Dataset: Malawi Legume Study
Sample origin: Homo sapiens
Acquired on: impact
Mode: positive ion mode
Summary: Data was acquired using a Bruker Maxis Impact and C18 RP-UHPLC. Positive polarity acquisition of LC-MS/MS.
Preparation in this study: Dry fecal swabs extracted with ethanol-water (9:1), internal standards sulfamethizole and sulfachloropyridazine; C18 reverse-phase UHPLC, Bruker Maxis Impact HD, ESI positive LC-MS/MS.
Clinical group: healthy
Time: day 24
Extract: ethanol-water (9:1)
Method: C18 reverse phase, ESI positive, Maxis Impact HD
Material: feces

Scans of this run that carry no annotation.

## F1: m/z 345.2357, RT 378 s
• 345.2369; 100
• 163.0744; 55
• 105.0300; 22
• 239.2178; 13
• 209.1172; 10
• 124.0939; 9
• 315.1334; 9
• 339.1600; 8
• 343.2686; 8
• 99.9893; 7
• 155.0713; 7
• 164.0732; 7
• 343.2384; 7
• 328.0969; 6
• 114.9515; 6
• 287.9650; 6
• 121.0998; 6
• 326.2988; 6
• 124.0725; 5
• 262.9119; 5
• 277.1324; 5
• 326.2411; 5

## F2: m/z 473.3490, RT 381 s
• 473.3422; 100
• 345.2382; 15
• 471.2392; 15
• 471.3364; 14
• 449.8080; 12
• 336.6821; 12
• 228.0600; 11
• 133.0165; 11
• 401.1767; 10
• 325.1656; 9
• 417.1974; 9
• 388.7766; 8
• 264.9520; 8
• 168.0350; 8
• 251.0439; 7
• 408.3005; 7
• 337.1036; 7
• 360.3508; 7
• 399.2182; 7
• 417.2503; 7
• 175.1299; 7
• 305.1612; 6

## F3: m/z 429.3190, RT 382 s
• 429.3175; 100
• 340.1966; 11
• 427.3646; 11
• 169.0263; 11
• 135.0833; 9
• 178.1156; 9
• 263.0866; 9
• 273.1986; 9
• 174.0140; 9
• 83.0242; 8
• 375.2292; 8
• 403.2347; 8
• 335.1409; 8
• 85.0278; 7
• 161.0987; 7
• 309.0187; 7
• 179.0951; 7
• 426.3527; 7
• 352.1462; 6
• 109.1009; 6
• 188.9175; 6
• 370.9985; 6

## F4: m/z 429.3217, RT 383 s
• 429.3177; 100
• 223.1214; 8
• 117.0578; 8
• 397.0270; 7
• 179.0073; 7
• 332.9994; 7
• 101.0718; 6
• 226.9515; 6
• 119.0474; 6
• 321.1887; 5
• 414.4478; 5
• 306.9749; 5
• 169.0646; 5
• 357.2314; 5
• 241.0220; 4
• 385.2364; 4
• 219.0387; 4
• 297.0698; 4
• 341.0796; 4
• 414.9620; 4

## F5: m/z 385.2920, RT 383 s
• 385.2911; 100
• 193.1879; 14
• 177.0228; 11
• 318.1062; 11
• 376.7765; 11
• 143.0025; 10
• 327.2028; 9
• 302.0852; 9
• 345.1986; 9
• 137.1305; 8
• 255.1195; 8
• 101.0712; 8
• 343.1804; 8
• 135.1194; 8
• 323.8493; 8
• 198.1332; 7
• 251.0595; 7
• 262.7835; 7
• 147.1169; 7
• 209.1013; 7
• 157.1029; 6
• 276.9511; 6

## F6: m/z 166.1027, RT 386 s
• 124.0858; 100
• 143.9939; 16
• 84.9609; 13
• 91.0786; 11
• 81.0465; 10
• 109.0284; 9
• 125.0747; 8
• 125.9874; 8
• 123.1017; 7
• 149.0906; 6

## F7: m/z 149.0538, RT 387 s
• 105.0350; 100
• 105.9311; 48
• 77.0424; 47
• 105.0176; 39

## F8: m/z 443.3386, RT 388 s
• 443.3347; 100
• 356.2182; 17
• 410.3189; 10
• 87.9777; 10
• 375.7713; 10
• 183.0520; 8
• 211.1494; 8
• 87.0418; 7
• 349.2132; 7
• 270.9089; 7
• 338.1027; 7
• 268.1510; 7
• 349.8859; 7
• 424.3093; 7
• 441.3755; 7
• 139.9606; 6
• 425.3044; 6
• 85.1009; 6
• 118.0935; 6
• 355.1313; 6
• 365.1299; 6
• 395.8474; 6

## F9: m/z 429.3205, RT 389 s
• 429.3199; 100
• 311.3002; 13
• 114.0943; 7
• 199.0038; 7
• 283.2614; 6
• 409.1763; 6
• 345.2378; 6
• 366.6568; 6
• 145.0528; 5
• 82.9447; 5
• 130.9974; 5
• 167.1104; 5
• 370.1478; 5
• 371.1615; 5
• 408.0579; 5
• 158.9625; 5
• 311.0543; 5
• 409.2886; 5
• 226.9419; 5
• 319.9297; 5
• 327.2748; 5
• 427.1983; 5

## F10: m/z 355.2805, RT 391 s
• 355.2813; 100
• 331.3027; 13
• 288.9138; 7
• 297.2498; 7
• 324.9919; 7
• 343.1904; 7
• 268.9758; 7
• 230.1410; 7
• 313.3042; 7
• 270.9176; 7
• 319.2995; 7
• 177.0167; 6
• 232.1239; 6
• 80.9470; 6
• 158.9644; 6
• 293.1687; 6
• 148.0822; 6
• 147.1096; 5
• 299.1279; 5
• 234.9679; 5
• 216.8902; 5
• 163.0700; 4

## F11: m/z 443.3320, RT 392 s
• 443.3329; 100
• 181.0885; 7
• 407.0619; 7
• 339.2073; 6
• 101.0703; 6
• 93.0333; 5
• 81.0739; 5
• 375.0279; 5
• 397.1892; 5
• 440.8235; 5
• 165.0896; 4
• 236.9321; 4
• 385.3097; 4
• 422.1664; 4
• 193.1262; 4
• 399.2268; 4
• 339.2577; 3
• 410.3754; 3
• 111.0805; 3
• 289.1071; 3
• 343.0174; 3
• 344.2427; 3

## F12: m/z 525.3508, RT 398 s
• 525.3545; 100
• 184.0749; 27
• 523.3575; 10
• 478.3563; 9
• 369.3463; 9
• 176.0349; 8
• 234.1760; 7
• 469.0948; 7
• 505.2005; 7
• 522.3623; 7
• 82.9479; 7
• 252.0667; 6
• 168.0422; 6
• 350.3880; 6
• 511.3730; 6
• 214.9986; 6
• 337.2008; 5
• 186.1232; 5
• 231.0938; 5
• 523.0434; 5
• 185.0604; 5
• 187.1063; 5

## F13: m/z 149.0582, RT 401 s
• 149.0597; 100
• 92.0479; 5
• 133.0722; 5
• 105.0340; 4
• 124.9666; 4
• 131.0152; 4

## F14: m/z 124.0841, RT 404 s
• 124.0870; 100
• 107.0639; 3
• 91.9550; 2

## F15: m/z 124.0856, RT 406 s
• 124.0868; 100
• 84.0452; 3
• 84.0678; 2
• 80.0496; 2
• 107.0585; 2

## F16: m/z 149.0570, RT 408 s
• 149.0599; 100
• 117.0616; 11
• 89.0596; 9
• 91.0603; 9
• 105.0450; 5

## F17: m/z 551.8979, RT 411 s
• 175.1340; 100
• 157.0997; 71
• 233.1750; 66
• 245.1552; 64
• 429.0057; 57
• 289.1148; 52
• 381.1357; 52
• 161.1242; 50
• 338.1080; 50
• 341.2939; 50
• 385.2737; 50
• 232.0908; 46
• 472.3842; 45
• 104.1069; 43
• 117.0917; 41
• 549.5202; 39
• 551.8898; 39
• 503.0759; 38
• 332.2095; 36
• 177.0909; 34
• 193.1246; 34
• 239.1005; 34

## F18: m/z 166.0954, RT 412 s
• 166.0986; 100
• 124.0871; 68
• 162.0096; 8
• 125.0744; 7
• 148.0892; 5
• 84.0449; 5
• 83.0639; 4
• 143.9975; 4
• 151.0083; 4
• 124.0524; 3
• 85.9644; 3

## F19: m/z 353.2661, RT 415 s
• 353.2683; 100
• 331.2979; 19
• 138.0803; 10
• 351.1219; 9
• 76.0258; 9
• 168.0449; 9
• 264.2657; 9
• 75.0267; 8
• 184.0693; 8
• 219.1370; 8
• 345.2892; 8
• 351.2612; 8
• 324.3254; 7
• 110.1050; 6
• 201.9725; 6
• 129.0708; 6
• 257.9127; 6
• 180.0390; 6
• 311.3010; 5
• 253.2074; 5
• 303.1855; 5
• 332.2952; 5

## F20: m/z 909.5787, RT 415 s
• 909.5854; 100
• 863.5790; 14
• 864.5771; 10
• 905.6295; 9
• 138.0581; 8
• 465.2351; 8
• 906.6337; 8
• 264.2702; 7
• 158.1342; 6
• 544.4263; 6
• 185.0430; 6
• 234.1055; 6
• 805.3725; 6
• 872.0568; 6
• 241.1045; 5
• 674.3339; 5
• 868.2225; 5
• 161.1124; 5
• 167.9763; 5
• 905.5427; 5
• 168.0405; 5
• 598.3007; 5

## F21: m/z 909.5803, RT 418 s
• 909.5801; 100
• 905.6267; 13
• 863.5818; 12
• 203.1299; 10
• 906.6210; 10
• 99.0795; 8
• 865.5872; 7
• 129.0548; 7
• 244.9266; 6
• 142.0263; 6
• 519.3373; 6
• 104.1084; 5
• 905.5634; 5
• 337.1075; 5
• 416.2278; 5
• 415.2221; 5
• 668.2828; 5
• 670.7355; 5
• 487.3431; 5
• 864.5581; 5
• 438.9861; 5
• 530.9553; 5

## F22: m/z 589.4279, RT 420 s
• 589.4275; 100
• 337.1022; 9
• 343.1688; 8
• 440.8559; 7
• 227.1325; 6
• 224.9100; 6
• 139.0775; 5
• 267.1109; 5
• 327.8832; 5
• 442.9919; 5
• 191.1091; 5
• 200.2006; 5
• 227.0272; 5
• 393.2043; 5
• 401.2462; 5
• 587.3181; 5
• 368.9446; 5
• 178.9380; 5
• 270.1378; 5
• 436.0858; 5
• 486.0919; 5
• 587.2773; 5

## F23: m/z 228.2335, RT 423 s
• 228.2345; 100
• 119.0867; 11
• 95.0892; 9
• 89.0815; 8
• 99.0453; 8
• 177.0216; 8
• 187.1152; 8
• 211.1275; 8
• 210.2137; 8
• 172.0876; 7
• 129.0710; 6
• 169.0372; 6
• 188.9752; 6
• 222.0296; 6
• 131.0585; 6

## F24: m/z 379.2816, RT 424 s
• 379.2804; 100
• 270.2472; 10
• 377.2559; 10
• 194.0528; 9
• 200.0313; 7
• 131.0732; 6
• 179.9713; 6
• 251.0019; 6
• 111.1126; 5
• 261.1158; 5
• 244.9771; 5
• 195.1030; 4
• 299.0792; 4
• 183.0048; 4
• 239.1366; 4
• 319.1664; 4
• 352.2320; 4
• 165.1263; 4
• 254.1315; 4
• 261.0531; 4
• 323.8189; 4

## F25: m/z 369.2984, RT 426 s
• 369.2967; 100
• 324.3495; 8
• 234.0214; 7
• 142.1604; 6
• 359.1688; 6
• 279.1093; 5
• 113.0372; 5
• 367.2112; 4
• 333.2696; 4

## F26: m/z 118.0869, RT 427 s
• 118.0866; 100
• 100.1117; 6

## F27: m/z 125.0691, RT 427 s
• 83.0626; 100
• 84.0458; 42
• 107.0587; 34
• 85.0505; 24
• 107.0850; 21

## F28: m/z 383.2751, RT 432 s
• 383.2773; 100
• 381.1365; 14
• 231.0787; 12
• 381.0967; 12
• 135.0765; 10
• 156.8447; 8
• 282.2790; 8
• 381.2600; 8
• 154.0205; 7
• 264.8810; 7
• 381.1889; 7
• 191.9642; 6
• 364.3278; 6
• 82.9444; 6
• 251.0836; 5

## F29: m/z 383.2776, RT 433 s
• 383.2744; 100
• 381.1344; 22
• 381.3293; 10
• 381.2232; 8
• 381.2817; 8
• 123.0418; 8
• 291.2668; 7
• 322.1850; 7
• 364.3176; 7
• 137.1344; 7
• 372.3092; 7
• 173.0696; 6
• 184.0766; 6
• 252.9634; 6
• 136.0788; 6
• 276.9727; 6
• 363.2090; 6
• 87.0472; 6
• 139.1568; 6
• 334.2749; 6
• 293.1384; 5
• 127.0784; 5

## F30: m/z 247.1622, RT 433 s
• 124.0880; 100
• 87.9803; 9
• 190.1151; 8
• 111.9825; 7
• 167.0240; 7
• 188.1116; 6
• 189.1149; 6
• 230.1443; 6
• 212.1441; 5
• 221.0267; 5
• 165.1152; 5

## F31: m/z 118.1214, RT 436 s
• 118.1230; 100
• 100.1149; 30

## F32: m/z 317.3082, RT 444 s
• 149.0610; 100
• 105.0354; 13
• 148.9133; 12
• 82.9482; 9
• 238.1093; 8
• 150.0665; 8
• 93.1279; 5

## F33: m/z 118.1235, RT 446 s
• 118.1239; 100
• 76.9368; 45
• 100.0752; 11

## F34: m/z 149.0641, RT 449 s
• 149.0605; 100
• 105.0354; 26
• 125.1068; 7
• 106.0461; 6
• 129.9939; 6
• 109.0682; 6
• 122.9717; 5

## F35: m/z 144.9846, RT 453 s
• 121.9672; 100
• 144.9825; 39
• 104.0467; 27
• 85.0403; 13
• 129.0189; 11
• 122.0145; 10
• 101.8593; 8
• 117.9806; 7
• 131.9638; 7
• 118.9648; 5

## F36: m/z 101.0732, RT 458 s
• 101.0710; 100
• 97.0864; 7
• 83.0837; 4

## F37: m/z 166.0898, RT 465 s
• 124.0873; 100
• 125.0916; 9
• 125.0749; 8
• 107.0610; 7
• 148.0838; 6
• 80.9490; 5
• 83.0624; 5
• 149.0871; 5
• 119.0891; 4

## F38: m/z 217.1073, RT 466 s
• 217.1084; 100
• 80.9475; 18
• 175.1266; 11
• 150.0755; 11
• 148.0817; 10
• 93.0670; 9
• 134.0705; 9
• 136.1012; 9
• 157.0277; 8
• 176.0943; 8

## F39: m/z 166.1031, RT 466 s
• 166.0996; 100
• 124.0858; 57
• 148.0863; 7
• 125.0708; 6
• 125.0835; 6
• 149.0750; 5
• 123.9510; 5
• 121.0974; 4
• 150.0586; 4
• 123.0957; 3
• 108.0817; 3
• 120.0828; 2

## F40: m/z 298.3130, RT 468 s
• 298.3151; 100
• 256.2691; 34
• 184.8916; 10
• 154.1306; 9
• 256.1929; 8
• 211.1246; 8
• 231.0636; 8
• 263.2317; 7
• 156.1478; 7
• 228.0810; 7
• 125.0255; 6
• 261.0816; 6
• 182.8962; 5
• 239.2375; 5
• 173.0989; 5
• 230.9891; 5
• 293.9063; 5
• 90.9817; 4
• 282.2696; 4

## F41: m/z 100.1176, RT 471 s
• 97.0110; 100
• 83.0888; 25

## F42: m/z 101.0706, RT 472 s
• 101.0727; 100
• 98.0085; 6
• 89.0058; 5

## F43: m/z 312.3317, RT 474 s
• 312.3301; 100
• 149.0604; 27
• 270.2812; 9
• 169.0540; 5
• 111.0819; 4
• 272.2883; 4
• 279.2445; 4
• 226.1128; 4
• 148.0887; 4
• 184.8875; 4
• 243.9413; 4
• 271.1644; 4
• 171.0913; 3
• 244.9771; 3
• 273.8489; 3
• 278.2215; 3
• 157.0827; 3
• 242.9316; 3
• 213.1226; 3
• 310.1388; 3
• 290.1072; 2
• 310.2276; 2

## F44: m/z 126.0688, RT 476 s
• 126.0667; 100
• 116.9728; 31
• 84.0472; 24
• 115.9660; 15

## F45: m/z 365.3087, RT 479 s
• 365.3078; 100
• 254.8943; 20
• 226.9381; 16
• 104.0111; 15
• 246.1417; 15
• 267.9016; 15
• 347.1955; 15
• 360.1573; 14
• 211.0347; 12
• 243.1135; 12
• 231.1606; 12
• 184.8929; 11
• 275.1277; 10
• 363.1573; 10

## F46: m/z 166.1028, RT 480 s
• 124.0880; 100
• 148.0877; 14
• 123.0933; 9
• 125.0726; 9
• 125.0855; 9
• 126.0800; 8
• 137.1161; 8
• 109.0788; 7
• 150.0684; 7
• 81.0453; 6
• 124.0585; 6
• 149.0713; 5
• 125.0526; 4

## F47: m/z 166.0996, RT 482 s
• 166.0985; 100
• 124.0880; 92
• 125.0714; 11
• 149.0938; 5
• 85.0429; 5

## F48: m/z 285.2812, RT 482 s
• 285.2829; 100
• 85.1030; 10
• 216.9309; 9
• 203.1000; 8
• 173.1466; 8
• 198.0791; 8
• 201.1839; 7
• 262.9935; 7
• 145.1204; 6
• 135.1154; 6
• 153.1250; 6
• 279.9130; 6
• 80.9482; 6
• 169.0892; 5
• 227.1365; 5
• 239.0489; 5
• 203.1874; 5
• 245.1235; 5
• 219.7653; 5
• 261.8961; 5
• 215.2093; 4
• 170.0320; 4

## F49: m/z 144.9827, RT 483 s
• 121.9672; 100
• 144.9840; 49
• 104.0471; 20
• 131.9617; 17
• 121.9305; 5

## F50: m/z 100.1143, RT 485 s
• 100.1129; 100
• 97.0121; 93
• 87.9917; 46
• 88.0062; 29

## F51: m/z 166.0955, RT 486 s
• 166.0985; 100
• 124.0888; 85
• 125.0886; 8
• 84.0469; 7
• 148.0885; 7
• 121.1157; 5
• 124.0200; 4
• 139.0860; 3

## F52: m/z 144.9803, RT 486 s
• 121.9677; 100
• 131.9610; 15
• 85.0409; 9
• 103.0575; 8
• 104.0458; 6
• 99.0478; 5
• 118.0660; 4

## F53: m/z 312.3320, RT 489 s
• 312.3300; 100
• 149.0617; 14
• 270.2798; 10
• 184.0634; 5
• 105.0345; 5
• 123.1179; 4
• 125.0977; 4
• 252.8837; 4
• 126.0656; 4
• 131.0614; 4
• 220.2259; 4
• 254.8760; 4
• 184.8849; 4
• 252.0375; 4
• 269.1847; 4
• 139.1139; 3
• 264.9989; 3
• 239.1321; 3
• 237.1092; 3
• 310.3228; 3

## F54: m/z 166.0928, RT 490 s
• 124.0875; 100
• 107.0640; 6
• 125.0910; 5

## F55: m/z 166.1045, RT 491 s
• 124.0886; 100
• 125.0885; 12
• 149.0917; 5

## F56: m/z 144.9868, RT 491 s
• 121.9674; 100
• 144.9832; 43
• 104.0455; 10
• 131.9641; 7
• 85.0397; 7

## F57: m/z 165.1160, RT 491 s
• 124.0876; 100
• 165.1136; 39
• 148.0854; 33
• 120.0110; 8
• 125.0923; 8
• 147.0889; 7
• 163.0986; 7
• 136.0887; 6
• 84.0441; 5

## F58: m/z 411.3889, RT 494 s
• 109.1035; 100
• 127.1139; 25
• 411.3918; 20
• 128.1154; 9
• 237.1176; 8
• 109.0812; 7
• 332.1964; 7
• 173.9897; 7
• 307.9303; 6
• 211.0095; 6
• 371.9801; 6
• 409.1832; 6
• 294.9871; 6
• 291.2043; 5
• 353.0622; 5
• 409.2735; 5
• 408.9730; 5
• 142.9493; 5
• 394.3742; 4

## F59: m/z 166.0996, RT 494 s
• 166.0996; 100
• 124.0881; 67
• 125.0853; 8
• 148.0852; 8
• 84.0482; 5
• 149.0673; 3
• 83.0618; 3
• 122.0749; 3

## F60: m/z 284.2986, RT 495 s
• 284.2981; 100
• 90.9766; 6
• 157.0724; 6
• 182.0592; 5
• 181.1658; 5
• 84.0847; 5
• 181.1023; 4
• 148.9332; 4
• 186.1028; 4
• 257.2058; 4
• 259.8949; 4
• 228.2027; 3
• 282.2858; 3
• 140.8909; 3
• 186.0147; 3
• 80.9503; 3
